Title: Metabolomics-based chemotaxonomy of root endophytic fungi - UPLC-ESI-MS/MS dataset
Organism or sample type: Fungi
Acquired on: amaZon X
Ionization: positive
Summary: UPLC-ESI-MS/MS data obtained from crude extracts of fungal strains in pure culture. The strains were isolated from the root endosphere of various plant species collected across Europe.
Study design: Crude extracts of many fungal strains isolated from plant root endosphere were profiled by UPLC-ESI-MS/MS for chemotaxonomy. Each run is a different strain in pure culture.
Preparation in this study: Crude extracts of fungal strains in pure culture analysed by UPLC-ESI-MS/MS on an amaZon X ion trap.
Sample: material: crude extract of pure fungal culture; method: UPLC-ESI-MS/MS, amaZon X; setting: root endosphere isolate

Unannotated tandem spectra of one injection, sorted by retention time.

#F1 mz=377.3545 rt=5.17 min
| 215.030 | 5 |,
| 257.055 | 6 |,
| 261.068 | 5 |,
| 263.070 | 14 |,
| 275.043 | 4 |,
| 289.056 | 36 |,
| 290.051 | 5 |,
| 327.090 | 8 |,
| 345.078 | 100 |,
| 346.098 | 18 |,
| 349.128 | 9 |,
| 358.211 | 4 |,
| 359.086 | 42 |,
| 360.087 | 7 |

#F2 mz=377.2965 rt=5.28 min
| 214.991 | 11 |,
| 229.120 | 7 |,
| 257.025 | 14 |,
| 289.104 | 33 |,
| 290.169 | 7 |,
| 319.114 | 10 |,
| 327.045 | 15 |,
| 345.077 | 100 |,
| 346.107 | 19 |,
| 349.124 | 11 |,
| 350.111 | 6 |,
| 358.187 | 14 |,
| 359.075 | 57 |,
| 360.072 | 11 |

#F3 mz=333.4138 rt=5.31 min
| 166.991 | 4 |,
| 215.063 | 4 |,
| 255.153 | 4 |,
| 256.988 | 8 |,
| 259.241 | 4 |,
| 289.052 | 100 |,
| 290.049 | 6 |,
| 297.014 | 5 |,
| 301.102 | 4 |,
| 304.134 | 4 |,
| 305.020 | 6 |,
| 314.118 | 21 |,
| 315.060 | 25 |,
| 316.088 | 4 |

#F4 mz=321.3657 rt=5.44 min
| 193.020 | 8 |,
| 198.968 | 8 |,
| 209.160 | 10 |,
| 216.996 | 16 |,
| 234.922 | 22 |,
| 249.022 | 100 |,
| 250.028 | 7 |,
| 274.142 | 8 |,
| 285.050 | 11 |,
| 286.067 | 22 |,
| 289.055 | 25 |,
| 302.079 | 25 |,
| 303.116 | 39 |,
| 305.076 | 10 |

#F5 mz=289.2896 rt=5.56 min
| 175.021 | 11 |,
| 177.083 | 10 |,
| 196.998 | 7 |,
| 215.044 | 81 |,
| 227.000 | 24 |,
| 229.110 | 11 |,
| 230.103 | 7 |,
| 232.998 | 24 |,
| 247.036 | 100 |,
| 257.000 | 65 |,
| 258.988 | 62 |,
| 259.959 | 9 |,
| 269.054 | 9 |,
| 274.022 | 8 |

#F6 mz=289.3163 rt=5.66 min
| 175.108 | 6 |,
| 201.178 | 3 |,
| 215.009 | 31 |,
| 216.053 | 4 |,
| 227.043 | 4 |,
| 228.242 | 5 |,
| 247.014 | 6 |,
| 257.028 | 100 |,
| 258.019 | 14 |,
| 261.190 | 5 |,
| 269.286 | 6 |

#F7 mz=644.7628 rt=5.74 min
| 289.070 | 49 |,
| 290.076 | 6 |,
| 333.130 | 16 |,
| 377.138 | 100 |,
| 378.134 | 19 |,
| 379.143 | 84 |,
| 380.125 | 10 |,
| 391.125 | 7 |

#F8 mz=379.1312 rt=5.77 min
| 263.024 | 19 |,
| 265.062 | 58 |,
| 274.979 | 10 |,
| 289.050 | 19 |,
| 305.067 | 95 |,
| 306.083 | 12 |,
| 307.090 | 100 |,
| 308.165 | 11 |,
| 321.082 | 14 |,
| 345.071 | 48 |,
| 349.114 | 13 |,
| 359.141 | 50 |,
| 359.991 | 16 |,
| 361.096 | 31 |

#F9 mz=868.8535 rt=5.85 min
| 377.144 | 4 |,
| 380.380 | 5 |,
| 398.339 | 62 |,
| 399.359 | 17 |,
| 560.351 | 6 |,
| 706.427 | 100 |,
| 707.423 | 45 |,
| 708.387 | 10 |,
| 722.411 | 94 |,
| 723.395 | 48 |,
| 724.460 | 10 |,
| 850.477 | 4 |

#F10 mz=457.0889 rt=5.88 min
| 351.178 | 8 |,
| 391.178 | 10 |,
| 401.217 | 11 |,
| 403.264 | 20 |,
| 404.252 | 11 |,
| 409.149 | 9 |,
| 419.239 | 32 |,
| 420.196 | 14 |,
| 421.225 | 59 |,
| 422.222 | 24 |,
| 437.244 | 96 |,
| 438.223 | 37 |,
| 439.239 | 100 |,
| 440.214 | 18 |

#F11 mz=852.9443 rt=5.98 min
| 398.307 | 22 |,
| 399.313 | 6 |,
| 706.406 | 100 |,
| 707.383 | 45 |,
| 708.420 | 9 |

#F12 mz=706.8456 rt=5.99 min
| 380.321 | 8 |,
| 398.335 | 45 |,
| 399.330 | 19 |,
| 400.372 | 3 |,
| 560.347 | 100 |,
| 561.366 | 40 |,
| 562.343 | 7 |

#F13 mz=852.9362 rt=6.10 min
| 359.146 | 6 |,
| 380.316 | 4 |,
| 398.339 | 21 |,
| 399.301 | 4 |,
| 515.220 | 5 |,
| 560.379 | 4 |,
| 704.471 | 10 |,
| 705.423 | 5 |,
| 706.439 | 100 |,
| 707.436 | 45 |,
| 708.440 | 10 |,
| 850.483 | 18 |

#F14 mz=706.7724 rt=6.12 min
| 371.122 | 6 |,
| 380.298 | 6 |,
| 398.321 | 61 |,
| 399.267 | 12 |,
| 400.347 | 6 |,
| 471.028 | 5 |,
| 560.354 | 100 |,
| 561.382 | 35 |,
| 562.415 | 5 |,
| 673.170 | 6 |,
| 687.149 | 12 |,
| 688.091 | 8 |,
| 688.344 | 6 |,
| 689.344 | 6 |

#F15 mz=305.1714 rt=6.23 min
| 198.971 | 21 |,
| 205.029 | 33 |,
| 222.971 | 18 |,
| 235.202 | 20 |,
| 241.068 | 44 |,
| 245.087 | 77 |,
| 256.991 | 19 |,
| 259.052 | 62 |,
| 261.050 | 20 |,
| 267.256 | 22 |,
| 272.993 | 29 |,
| 277.168 | 59 |,
| 285.091 | 100 |,
| 287.060 | 83 |

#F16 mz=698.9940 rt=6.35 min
| 359.119 | 92 |,
| 360.135 | 19 |,
| 361.125 | 100 |,
| 362.140 | 14 |,
| 363.112 | 4 |

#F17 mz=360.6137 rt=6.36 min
| 215.041 | 42 |,
| 216.051 | 5 |,
| 229.070 | 5 |,
| 233.017 | 4 |,
| 247.054 | 14 |,
| 289.034 | 14 |,
| 299.063 | 8 |,
| 309.087 | 7 |,
| 327.098 | 100 |,
| 328.105 | 14 |,
| 329.109 | 6 |,
| 331.121 | 80 |,
| 332.139 | 13 |,
| 343.080 | 6 |

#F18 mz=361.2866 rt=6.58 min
| 257.050 | 13 |,
| 274.998 | 4 |,
| 289.058 | 100 |,
| 290.076 | 12 |,
| 343.169 | 11 |

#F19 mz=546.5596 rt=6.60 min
| 196.074 | 17 |,
| 242.085 | 44 |,
| 273.020 | 10 |,
| 289.128 | 9 |,
| 442.246 | 80 |,
| 443.284 | 19 |,
| 468.214 | 11 |,
| 474.173 | 17 |,
| 486.197 | 23 |,
| 500.262 | 100 |,
| 501.207 | 37 |,
| 514.207 | 27 |,
| 518.249 | 22 |,
| 519.266 | 16 |

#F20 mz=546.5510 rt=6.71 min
| 196.098 | 12 |,
| 242.089 | 64 |,
| 273.130 | 12 |,
| 442.261 | 90 |,
| 443.259 | 34 |,
| 474.265 | 14 |,
| 486.220 | 14 |,
| 500.239 | 100 |,
| 501.185 | 34 |,
| 502.220 | 18 |,
| 514.229 | 17 |,
| 518.253 | 18 |,
| 527.168 | 25 |,
| 528.168 | 21 |

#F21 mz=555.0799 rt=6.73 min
| 289.053 | 100 |,
| 315.075 | 27 |,
| 381.186 | 21 |,
| 437.140 | 22 |,
| 441.106 | 37 |,
| 442.141 | 21 |,
| 495.190 | 29 |,
| 518.141 | 21 |,
| 523.220 | 30 |,
| 535.204 | 43 |,
| 536.232 | 77 |,
| 537.223 | 75 |,
| 538.208 | 86 |,
| 539.185 | 25 |

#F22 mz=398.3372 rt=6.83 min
| 126.121 | 49 |,
| 142.115 | 30 |,
| 143.047 | 37 |,
| 157.080 | 92 |,
| 159.119 | 29 |,
| 197.141 | 41 |,
| 253.142 | 76 |,
| 327.257 | 100 |,
| 328.258 | 43 |,
| 379.203 | 56 |,
| 380.282 | 67 |,
| 382.281 | 51 |,
| 383.322 | 72 |,
| 396.255 | 83 |

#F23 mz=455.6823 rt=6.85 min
| 172.051 | 5 |,
| 216.060 | 4 |,
| 225.143 | 6 |,
| 239.163 | 7 |,
| 249.165 | 7 |,
| 267.126 | 5 |,
| 402.218 | 12 |,
| 419.222 | 7 |,
| 420.201 | 50 |,
| 421.200 | 11 |,
| 436.260 | 8 |,
| 437.303 | 17 |,
| 438.193 | 100 |,
| 439.176 | 20 |

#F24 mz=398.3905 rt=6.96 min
| 126.159 | 39 |,
| 157.181 | 43 |,
| 171.080 | 54 |,
| 198.093 | 55 |,
| 225.119 | 44 |,
| 253.142 | 63 |,
| 361.205 | 86 |,
| 362.176 | 39 |,
| 363.212 | 52 |,
| 368.165 | 84 |,
| 378.311 | 41 |,
| 379.221 | 100 |,
| 380.204 | 81 |,
| 381.197 | 98 |

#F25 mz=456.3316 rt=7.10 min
| 172.074 | 7 |,
| 216.026 | 5 |,
| 225.116 | 4 |,
| 241.157 | 6 |,
| 249.105 | 4 |,
| 267.120 | 6 |,
| 402.211 | 8 |,
| 403.241 | 7 |,
| 419.229 | 5 |,
| 420.194 | 50 |,
| 421.240 | 28 |,
| 437.251 | 19 |,
| 438.203 | 100 |,
| 439.225 | 34 |

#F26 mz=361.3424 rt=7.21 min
| 131.069 | 3 |,
| 153.031 | 4 |,
| 199.027 | 35 |,
| 200.058 | 3 |,
| 231.045 | 17 |,
| 240.990 | 5 |,
| 273.074 | 100 |,
| 274.098 | 15 |,
| 293.045 | 5 |,
| 311.067 | 4 |,
| 329.119 | 7 |,
| 333.129 | 9 |,
| 343.142 | 12 |

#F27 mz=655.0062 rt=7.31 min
| 273.077 | 5 |,
| 317.109 | 97 |,
| 318.088 | 8 |,
| 359.138 | 18 |,
| 360.156 | 4 |,
| 361.120 | 100 |,
| 362.141 | 15 |

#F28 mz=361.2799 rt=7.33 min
| 199.013 | 46 |,
| 200.083 | 7 |,
| 231.080 | 21 |,
| 257.011 | 13 |,
| 270.928 | 6 |,
| 273.069 | 100 |,
| 273.986 | 11 |,
| 275.038 | 10 |,
| 289.049 | 36 |,
| 294.074 | 6 |,
| 311.024 | 7 |,
| 329.118 | 21 |,
| 333.143 | 10 |,
| 343.157 | 33 |

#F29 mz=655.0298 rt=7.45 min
| 317.080 | 54 |,
| 318.032 | 6 |,
| 359.117 | 42 |,
| 360.107 | 15 |,
| 361.132 | 100 |,
| 362.072 | 11 |,
| 598.108 | 3 |,
| 612.066 | 4 |,
| 635.070 | 13 |,
| 636.193 | 5 |,
| 637.216 | 8 |

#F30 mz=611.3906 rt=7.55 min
| 289.123 | 16 |,
| 290.038 | 5 |,
| 317.100 | 100 |,
| 318.116 | 11 |,
| 319.121 | 41 |,
| 373.207 | 4 |,
| 417.133 | 46 |,
| 418.165 | 12 |,
| 449.145 | 28 |,
| 450.152 | 5 |,
| 579.146 | 5 |

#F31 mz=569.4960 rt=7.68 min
| 289.083 | 13 |,
| 290.087 | 7 |,
| 305.107 | 4 |,
| 345.148 | 12 |,
| 353.196 | 12 |,
| 354.120 | 4 |,
| 509.267 | 100 |,
| 510.275 | 26 |,
| 529.147 | 4 |,
| 539.165 | 8 |,
| 550.265 | 5 |,
| 551.159 | 12 |,
| 552.201 | 8 |,
| 553.213 | 4 |

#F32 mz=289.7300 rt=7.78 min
| 143.022 | 15 |,
| 177.008 | 20 |,
| 191.032 | 35 |,
| 193.113 | 13 |,
| 199.172 | 20 |,
| 204.996 | 11 |,
| 229.027 | 31 |,
| 231.092 | 100 |,
| 232.096 | 32 |,
| 243.097 | 12 |,
| 245.140 | 35 |,
| 253.142 | 20 |,
| 261.060 | 25 |,
| 271.124 | 86 |

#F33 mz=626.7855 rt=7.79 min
| 289.105 | 42 |,
| 317.094 | 31 |,
| 331.141 | 100 |,
| 332.216 | 13 |,
| 335.197 | 16 |,
| 361.118 | 14 |,
| 375.153 | 51 |,
| 376.147 | 24 |,
| 385.088 | 12 |,
| 594.108 | 13 |,
| 607.219 | 35 |,
| 608.186 | 26 |,
| 609.209 | 22 |,
| 610.131 | 14 |

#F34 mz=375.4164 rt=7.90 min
| 214.952 | 3 |,
| 257.035 | 5 |,
| 289.059 | 32 |,
| 290.079 | 4 |,
| 311.093 | 5 |,
| 343.079 | 100 |,
| 344.090 | 13 |

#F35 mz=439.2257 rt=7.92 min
| 267.113 | 10 |,
| 283.141 | 9 |,
| 327.112 | 100 |,
| 328.116 | 24 |,
| 351.190 | 9 |,
| 365.314 | 11 |,
| 393.139 | 11 |,
| 401.199 | 11 |,
| 403.250 | 23 |,
| 405.171 | 14 |,
| 419.172 | 27 |,
| 420.188 | 43 |,
| 421.230 | 61 |,
| 422.218 | 18 |

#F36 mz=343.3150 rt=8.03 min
| 133.046 | 12 |,
| 188.986 | 14 |,
| 215.102 | 54 |,
| 216.991 | 11 |,
| 229.136 | 45 |,
| 231.070 | 16 |,
| 233.011 | 20 |,
| 240.203 | 24 |,
| 246.102 | 19 |,
| 247.029 | 100 |,
| 258.878 | 17 |,
| 265.054 | 12 |,
| 293.028 | 12 |,
| 311.047 | 65 |

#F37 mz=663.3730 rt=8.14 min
| 327.142 | 9 |,
| 343.130 | 100 |,
| 344.133 | 16 |,
| 626.283 | 5 |,
| 627.247 | 3 |,
| 632.157 | 3 |,
| 644.207 | 9 |,
| 645.267 | 8 |,
| 646.259 | 22 |

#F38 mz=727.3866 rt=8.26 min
| 289.212 | 5 |,
| 438.139 | 4 |,
| 473.143 | 4 |,
| 478.186 | 100 |,
| 545.428 | 5 |,
| 567.586 | 4 |,
| 691.217 | 7 |,
| 694.260 | 8 |,
| 702.617 | 4 |,
| 707.459 | 7 |,
| 708.072 | 6 |,
| 708.309 | 5 |,
| 709.320 | 30 |,
| 710.297 | 15 |

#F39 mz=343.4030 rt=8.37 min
| 215.061 | 47 |,
| 216.051 | 7 |,
| 229.100 | 6 |,
| 241.049 | 9 |,
| 246.951 | 14 |,
| 258.948 | 20 |,
| 283.050 | 19 |,
| 293.147 | 8 |,
| 311.057 | 100 |,
| 312.090 | 12 |,
| 315.122 | 39 |,
| 320.022 | 6 |,
| 329.074 | 41 |,
| 330.009 | 18 |

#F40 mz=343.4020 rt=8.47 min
| 131.099 | 4 |,
| 153.053 | 17 |,
| 188.981 | 8 |,
| 191.057 | 6 |,
| 199.026 | 71 |,
| 200.014 | 6 |,
| 215.031 | 5 |,
| 229.143 | 5 |,
| 231.044 | 100 |,
| 232.041 | 7 |,
| 311.064 | 49 |,
| 312.192 | 5 |,
| 315.148 | 24 |,
| 329.079 | 6 |

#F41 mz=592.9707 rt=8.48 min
| 273.057 | 13 |,
| 343.114 | 100 |,
| 344.090 | 14 |

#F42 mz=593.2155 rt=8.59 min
| 273.101 | 22 |,
| 274.103 | 3 |,
| 343.100 | 100 |,
| 344.125 | 16 |,
| 345.101 | 14 |

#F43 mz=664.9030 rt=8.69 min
| 343.113 | 100 |,
| 344.122 | 15 |,
| 345.145 | 21 |,
| 346.141 | 4 |

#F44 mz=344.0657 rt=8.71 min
| 155.047 | 4 |,
| 191.144 | 9 |,
| 199.015 | 88 |,
| 199.986 | 7 |,
| 213.045 | 5 |,
| 231.070 | 55 |,
| 232.001 | 7 |,
| 240.964 | 4 |,
| 259.041 | 11 |,
| 273.060 | 100 |,
| 311.048 | 29 |,
| 312.042 | 15 |,
| 313.159 | 5 |,
| 327.128 | 10 |

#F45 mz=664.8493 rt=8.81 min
| 343.100 | 100 |,
| 344.087 | 18 |,
| 345.156 | 32 |,
| 346.143 | 6 |

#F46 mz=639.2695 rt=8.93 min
| 273.095 | 13 |,
| 313.139 | 12 |,
| 314.144 | 8 |,
| 317.139 | 14 |,
| 331.140 | 100 |,
| 332.124 | 18 |,
| 343.096 | 5 |,
| 345.185 | 13 |,
| 346.107 | 6 |,
| 347.136 | 13 |,
| 387.128 | 51 |,
| 388.126 | 24 |,
| 621.296 | 18 |,
| 622.314 | 7 |

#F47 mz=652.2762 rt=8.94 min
| 313.153 | 3 |,
| 331.157 | 100 |,
| 332.169 | 6 |,
| 333.284 | 4 |,
| 343.139 | 49 |,
| 344.113 | 9 |,
| 345.133 | 38 |,
| 361.133 | 27 |,
| 362.103 | 8 |

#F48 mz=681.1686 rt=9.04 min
| 349.116 | 38 |,
| 351.143 | 24 |,
| 357.117 | 30 |,
| 359.130 | 23 |,
| 367.140 | 80 |,
| 368.179 | 31 |,
| 369.139 | 100 |,
| 511.141 | 41 |,
| 525.194 | 36 |,
| 555.117 | 21 |,
| 643.226 | 38 |,
| 661.290 | 79 |,
| 662.309 | 48 |,
| 663.355 | 29 |

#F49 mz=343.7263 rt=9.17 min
| 186.219 | 47 |,
| 199.005 | 16 |,
| 229.005 | 10 |,
| 231.046 | 12 |,
| 233.039 | 17 |,
| 246.055 | 100 |,
| 247.084 | 33 |,
| 255.070 | 9 |,
| 257.039 | 17 |,
| 273.065 | 27 |,
| 283.127 | 11 |,
| 311.017 | 35 |,
| 315.115 | 15 |,
| 329.057 | 15 |

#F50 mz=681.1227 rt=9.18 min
| 343.122 | 81 |,
| 344.145 | 15 |,
| 359.073 | 100 |,
| 360.150 | 27 |,
| 361.148 | 30 |,
| 365.156 | 12 |,
| 367.111 | 26 |,
| 369.070 | 21 |,
| 429.238 | 14 |,
| 565.182 | 13 |,
| 661.278 | 53 |,
| 662.239 | 21 |,
| 663.321 | 29 |,
| 664.399 | 12 |

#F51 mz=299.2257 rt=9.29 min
| 130.835 | 10 |,
| 131.069 | 16 |,
| 191.085 | 10 |,
| 199.001 | 50 |,
| 219.117 | 9 |,
| 229.977 | 36 |,
| 231.006 | 55 |,
| 243.193 | 22 |,
| 261.191 | 20 |,
| 262.122 | 11 |,
| 267.115 | 31 |,
| 271.085 | 19 |,
| 279.158 | 100 |,
| 285.042 | 29 |

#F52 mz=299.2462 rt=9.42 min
| 131.066 | 9 |,
| 191.041 | 14 |,
| 196.000 | 4 |,
| 199.022 | 23 |,
| 230.052 | 12 |,
| 231.022 | 32 |,
| 243.154 | 10 |,
| 261.089 | 5 |,
| 262.195 | 8 |,
| 267.029 | 16 |,
| 279.188 | 100 |,
| 280.211 | 19 |,
| 281.273 | 6 |,
| 285.108 | 7 |

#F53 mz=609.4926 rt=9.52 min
| 273.073 | 48 |,
| 289.100 | 50 |,
| 299.081 | 28 |,
| 333.194 | 28 |,
| 343.124 | 29 |,
| 359.124 | 25 |,
| 401.156 | 100 |,
| 402.095 | 15 |,
| 425.078 | 18 |,
| 576.227 | 15 |,
| 577.219 | 51 |,
| 578.140 | 15 |,
| 590.376 | 25 |,
| 591.123 | 11 |

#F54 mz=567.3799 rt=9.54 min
| 273.082 | 4 |,
| 301.110 | 22 |,
| 317.105 | 7 |,
| 327.119 | 4 |,
| 343.133 | 100 |,
| 344.127 | 20 |,
| 345.090 | 5 |,
| 535.190 | 7 |,
| 537.072 | 6 |,
| 539.132 | 8 |,
| 540.189 | 3 |,
| 548.261 | 9 |,
| 549.224 | 6 |,
| 551.161 | 5 |

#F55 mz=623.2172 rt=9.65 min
| 301.114 | 46 |,
| 302.110 | 14 |,
| 343.128 | 62 |,
| 344.157 | 12 |,
| 345.157 | 43 |,
| 369.124 | 32 |,
| 423.192 | 100 |,
| 424.176 | 11 |,
| 441.177 | 17 |,
| 477.207 | 40 |,
| 495.197 | 38 |,
| 551.177 | 70 |,
| 552.215 | 13 |,
| 569.179 | 62 |

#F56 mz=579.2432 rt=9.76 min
| 273.072 | 22 |,
| 299.070 | 14 |,
| 300.108 | 9 |,
| 301.106 | 100 |,
| 302.053 | 11 |,
| 327.163 | 10 |,
| 329.138 | 9 |,
| 537.215 | 6 |,
| 547.098 | 8 |,
| 551.170 | 5 |,
| 560.275 | 15 |,
| 561.245 | 14 |,
| 562.113 | 7 |,
| 577.310 | 6 |

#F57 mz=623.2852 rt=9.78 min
| 301.101 | 90 |,
| 302.100 | 100 |,
| 335.193 | 52 |,
| 343.116 | 48 |,
| 344.111 | 63 |,
| 345.057 | 46 |,
| 369.251 | 27 |,
| 423.222 | 88 |,
| 441.101 | 30 |,
| 495.188 | 54 |,
| 551.232 | 64 |,
| 569.171 | 40 |,
| 605.246 | 40 |,
| 606.284 | 64 |

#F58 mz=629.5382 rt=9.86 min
| 203.073 | 22 |,
| 231.046 | 7 |,
| 273.104 | 67 |,
| 274.080 | 12 |,
| 304.776 | 8 |,
| 305.124 | 100 |,
| 305.735 | 8 |,
| 306.167 | 18 |,
| 325.099 | 8 |,
| 465.136 | 12 |,
| 466.144 | 9 |,
| 551.222 | 29 |,
| 597.204 | 14 |,
| 611.193 | 9 |

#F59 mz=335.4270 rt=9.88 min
| 174.990 | 39 |,
| 195.084 | 38 |,
| 203.084 | 57 |,
| 214.115 | 46 |,
| 233.022 | 61 |,
| 240.928 | 100 |,
| 244.179 | 65 |,
| 264.959 | 60 |,
| 279.178 | 42 |,
| 284.022 | 55 |,
| 297.991 | 37 |,
| 300.681 | 58 |,
| 317.147 | 100 |,
| 318.061 | 49 |

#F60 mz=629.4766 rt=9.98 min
| 273.140 | 5 |,
| 305.187 | 7 |,
| 325.140 | 100 |,
| 326.118 | 38 |,
| 327.136 | 12 |,
| 610.460 | 5 |,
| 611.349 | 7 |

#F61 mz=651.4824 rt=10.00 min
| 291.232 | 28 |,
| 325.100 | 12 |,
| 327.087 | 31 |,
| 359.135 | 67 |,
| 360.179 | 61 |,
| 495.280 | 14 |,
| 537.186 | 100 |,
| 538.170 | 31 |,
| 539.178 | 12 |,
| 541.176 | 20 |,
| 632.332 | 24 |,
| 633.253 | 37 |,
| 634.266 | 22 |,
| 635.298 | 12 |

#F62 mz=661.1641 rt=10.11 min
| 325.136 | 100 |,
| 326.113 | 13 |,
| 359.145 | 32 |,
| 360.116 | 6 |

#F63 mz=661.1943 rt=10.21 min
| 325.104 | 100 |,
| 326.151 | 19 |,
| 359.154 | 26 |,
| 360.139 | 3 |

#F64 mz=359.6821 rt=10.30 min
| 163.123 | 6 |,
| 175.141 | 24 |,
| 186.052 | 7 |,
| 199.006 | 49 |,
| 199.984 | 8 |,
| 231.052 | 33 |,
| 273.068 | 26 |,
| 295.090 | 15 |,
| 327.118 | 100 |,
| 328.160 | 28 |,
| 332.140 | 26 |,
| 333.133 | 7 |,
| 342.155 | 86 |,
| 343.143 | 8 |

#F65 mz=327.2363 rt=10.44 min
| 199.019 | 9 |,
| 231.073 | 11 |,
| 246.031 | 100 |,
| 247.022 | 11 |,
| 295.096 | 5 |

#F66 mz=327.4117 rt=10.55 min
| 131.014 | 15 |,
| 191.037 | 6 |,
| 199.060 | 100 |,
| 199.975 | 11 |,
| 212.992 | 11 |,
| 229.036 | 15 |,
| 230.091 | 36 |,
| 231.042 | 92 |,
| 246.034 | 10 |,
| 266.334 | 6 |,
| 295.047 | 28 |,
| 296.160 | 10 |,
| 299.086 | 14 |,
| 313.117 | 11 |

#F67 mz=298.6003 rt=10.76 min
| 183.110 | 100 |,
| 184.120 | 10 |,
| 251.272 | 5 |,
| 261.240 | 6 |,
| 279.174 | 78 |,
| 280.184 | 16 |

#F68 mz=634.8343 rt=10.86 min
| 327.146 | 23 |,
| 328.170 | 8 |,
| 329.164 | 100 |,
| 330.163 | 15 |

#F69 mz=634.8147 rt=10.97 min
| 327.161 | 100 |,
| 328.186 | 18 |,
| 329.178 | 77 |,
| 330.151 | 11 |

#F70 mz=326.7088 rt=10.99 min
| 131.120 | 4 |,
| 184.204 | 6 |,
| 186.210 | 100 |,
| 187.202 | 7 |,
| 199.002 | 11 |,
| 213.072 | 3 |,
| 230.001 | 4 |,
| 231.092 | 13 |,
| 246.029 | 6 |,
| 294.990 | 6 |,
| 313.067 | 3 |

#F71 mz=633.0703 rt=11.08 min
| 327.157 | 100 |,
| 328.126 | 17 |,
| 329.148 | 12 |

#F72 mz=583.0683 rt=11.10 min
| 273.073 | 13 |,
| 289.003 | 13 |,
| 327.124 | 100 |,
| 328.065 | 15 |,
| 347.133 | 34 |,
| 375.123 | 37 |,
| 393.105 | 16 |,
| 519.238 | 15 |,
| 523.299 | 16 |,
| 537.294 | 22 |,
| 551.264 | 65 |,
| 552.254 | 18 |,
| 564.265 | 19 |,
| 565.228 | 17 |

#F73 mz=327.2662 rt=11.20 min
| 131.063 | 17 |,
| 186.215 | 100 |,
| 191.073 | 8 |,
| 199.028 | 38 |,
| 200.031 | 8 |,
| 205.115 | 6 |,
| 218.959 | 4 |,
| 229.071 | 6 |,
| 230.065 | 21 |,
| 231.050 | 38 |,
| 245.999 | 7 |,
| 267.145 | 8 |,
| 295.104 | 21 |,
| 296.164 | 7 |

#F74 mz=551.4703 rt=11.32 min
| 247.017 | 5 |,
| 283.013 | 7 |,
| 283.166 | 6 |,
| 289.138 | 4 |,
| 295.085 | 5 |,
| 316.137 | 5 |,
| 327.132 | 100 |,
| 328.156 | 25 |,
| 343.098 | 36 |,
| 344.080 | 9 |,
| 361.141 | 24 |,
| 519.182 | 24 |,
| 523.257 | 10 |,
| 533.265 | 7 |

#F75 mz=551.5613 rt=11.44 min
| 199.037 | 4 |,
| 231.060 | 4 |,
| 283.137 | 7 |,
| 289.211 | 6 |,
| 315.103 | 4 |,
| 327.116 | 100 |,
| 328.112 | 21 |,
| 329.113 | 4 |,
| 343.137 | 38 |,
| 344.096 | 7 |,
| 361.107 | 22 |,
| 519.138 | 10 |,
| 520.152 | 4 |,
| 533.257 | 7 |

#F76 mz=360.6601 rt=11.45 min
| 175.099 | 4 |,
| 198.980 | 15 |,
| 230.034 | 5 |,
| 231.046 | 11 |,
| 268.287 | 100 |,
| 269.264 | 14 |,
| 273.061 | 4 |,
| 301.217 | 3 |,
| 327.140 | 31 |,
| 342.126 | 9 |,
| 359.139 | 4 |

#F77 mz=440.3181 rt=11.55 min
| 154.036 | 5 |,
| 172.088 | 8 |,
| 198.011 | 7 |,
| 215.994 | 6 |,
| 226.048 | 6 |,
| 227.113 | 10 |,
| 239.126 | 6 |,
| 243.127 | 4 |,
| 251.155 | 8 |,
| 269.159 | 10 |,
| 404.197 | 13 |,
| 405.135 | 4 |,
| 422.198 | 100 |,
| 423.178 | 20 |

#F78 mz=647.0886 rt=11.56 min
| 229.032 | 32 |,
| 297.096 | 18 |,
| 327.170 | 20 |,
| 343.122 | 30 |,
| 437.181 | 100 |,
| 438.145 | 32 |,
| 439.122 | 27 |,
| 455.216 | 28 |,
| 457.182 | 16 |,
| 613.215 | 89 |,
| 614.190 | 31 |,
| 615.254 | 35 |,
| 617.243 | 33 |,
| 619.214 | 18 |

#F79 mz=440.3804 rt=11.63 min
| 154.009 | 7 |,
| 172.060 | 8 |,
| 197.980 | 6 |,
| 225.091 | 4 |,
| 225.995 | 4 |,
| 227.157 | 12 |,
| 239.138 | 7 |,
| 243.190 | 4 |,
| 251.199 | 9 |,
| 269.164 | 14 |,
| 404.220 | 13 |,
| 405.135 | 4 |,
| 422.218 | 100 |,
| 423.184 | 23 |

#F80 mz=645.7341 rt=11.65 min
| 229.044 | 17 |,
| 297.114 | 13 |,
| 326.189 | 13 |,
| 327.141 | 13 |,
| 393.253 | 10 |,
| 437.202 | 100 |,
| 438.152 | 16 |,
| 439.213 | 10 |,
| 455.202 | 27 |,
| 613.196 | 71 |,
| 614.205 | 21 |,
| 615.212 | 10 |,
| 617.245 | 18 |,
| 619.229 | 10 |

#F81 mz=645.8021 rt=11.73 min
| 327.110 | 43 |,
| 343.135 | 22 |,
| 407.212 | 20 |,
| 423.213 | 12 |,
| 437.148 | 96 |,
| 438.175 | 19 |,
| 439.193 | 100 |,
| 455.166 | 18 |,
| 613.180 | 36 |,
| 614.229 | 14 |,
| 615.184 | 29 |,
| 617.229 | 18 |,
| 619.230 | 19 |,
| 643.282 | 17 |

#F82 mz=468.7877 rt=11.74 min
| 311.257 | 27 |,
| 312.342 | 6 |,
| 328.280 | 5 |,
| 368.329 | 100 |,
| 369.346 | 25 |

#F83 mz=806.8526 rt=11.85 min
| 266.106 | 15 |,
| 284.121 | 4 |,
| 384.152 | 77 |,
| 385.146 | 17 |,
| 402.178 | 4 |,
| 545.193 | 40 |,
| 546.221 | 11 |,
| 563.180 | 3 |,
| 645.265 | 100 |,
| 646.193 | 36 |,
| 647.278 | 4 |

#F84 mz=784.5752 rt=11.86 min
| 234.039 | 9 |,
| 244.101 | 36 |,
| 262.085 | 100 |,
| 263.057 | 5 |,
| 280.219 | 6 |,
| 362.147 | 13 |,
| 441.182 | 10 |,
| 523.257 | 8 |,
| 524.213 | 8 |,
| 541.042 | 11 |,
| 623.169 | 7 |,
| 624.205 | 7 |,
| 756.278 | 5 |,
| 764.457 | 6 |

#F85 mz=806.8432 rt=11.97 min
| 266.117 | 12 |,
| 284.134 | 5 |,
| 384.158 | 78 |,
| 385.168 | 23 |,
| 386.178 | 4 |,
| 402.129 | 3 |,
| 545.249 | 36 |,
| 546.186 | 10 |,
| 645.279 | 100 |,
| 646.228 | 28 |,
| 647.248 | 5 |,
| 786.295 | 4 |

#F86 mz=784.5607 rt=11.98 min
| 262.082 | 25 |,
| 327.132 | 34 |,
| 478.191 | 27 |,
| 553.310 | 23 |,
| 556.261 | 16 |,
| 574.205 | 100 |,
| 575.217 | 22 |,
| 585.271 | 24 |,
| 750.260 | 45 |,
| 751.340 | 27 |,
| 764.404 | 84 |,
| 765.438 | 30 |,
| 766.400 | 27 |,
| 767.345 | 16 |

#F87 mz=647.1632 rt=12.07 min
| 231.032 | 9 |,
| 327.106 | 10 |,
| 335.202 | 16 |,
| 343.149 | 10 |,
| 407.185 | 10 |,
| 437.164 | 21 |,
| 439.198 | 100 |,
| 440.187 | 24 |,
| 441.213 | 8 |,
| 457.179 | 10 |,
| 471.251 | 8 |,
| 613.247 | 8 |,
| 615.253 | 22 |,
| 619.280 | 9 |

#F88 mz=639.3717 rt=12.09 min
| 327.142 | 100 |,
| 328.186 | 17 |,
| 343.081 | 16 |,
| 345.135 | 13 |,
| 413.181 | 14 |,
| 429.227 | 31 |,
| 589.071 | 11 |,
| 592.119 | 14 |,
| 593.168 | 28 |,
| 605.293 | 11 |,
| 607.259 | 12 |,
| 619.330 | 13 |,
| 621.340 | 36 |,
| 622.270 | 29 |

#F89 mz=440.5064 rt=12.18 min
| 154.024 | 6 |,
| 172.049 | 10 |,
| 186.173 | 15 |,
| 196.030 | 5 |,
| 225.138 | 10 |,
| 226.174 | 5 |,
| 227.164 | 22 |,
| 251.143 | 14 |,
| 252.131 | 5 |,
| 269.169 | 8 |,
| 404.198 | 22 |,
| 421.273 | 6 |,
| 422.189 | 100 |,
| 423.196 | 25 |

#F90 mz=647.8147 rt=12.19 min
| 327.142 | 19 |,
| 335.229 | 15 |,
| 343.134 | 22 |,
| 409.205 | 16 |,
| 439.215 | 66 |,
| 441.195 | 65 |,
| 457.206 | 16 |,
| 465.169 | 100 |,
| 533.208 | 18 |,
| 573.250 | 27 |,
| 599.215 | 17 |,
| 615.202 | 33 |,
| 617.250 | 82 |,
| 619.272 | 16 |

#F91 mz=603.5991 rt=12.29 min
| 198.978 | 6 |,
| 231.061 | 8 |,
| 299.117 | 5 |,
| 327.129 | 8 |,
| 363.059 | 6 |,
| 367.157 | 5 |,
| 395.162 | 100 |,
| 396.124 | 14 |,
| 413.153 | 19 |,
| 414.193 | 5 |,
| 427.209 | 8 |,
| 571.223 | 24 |,
| 572.203 | 11 |,
| 575.223 | 13 |
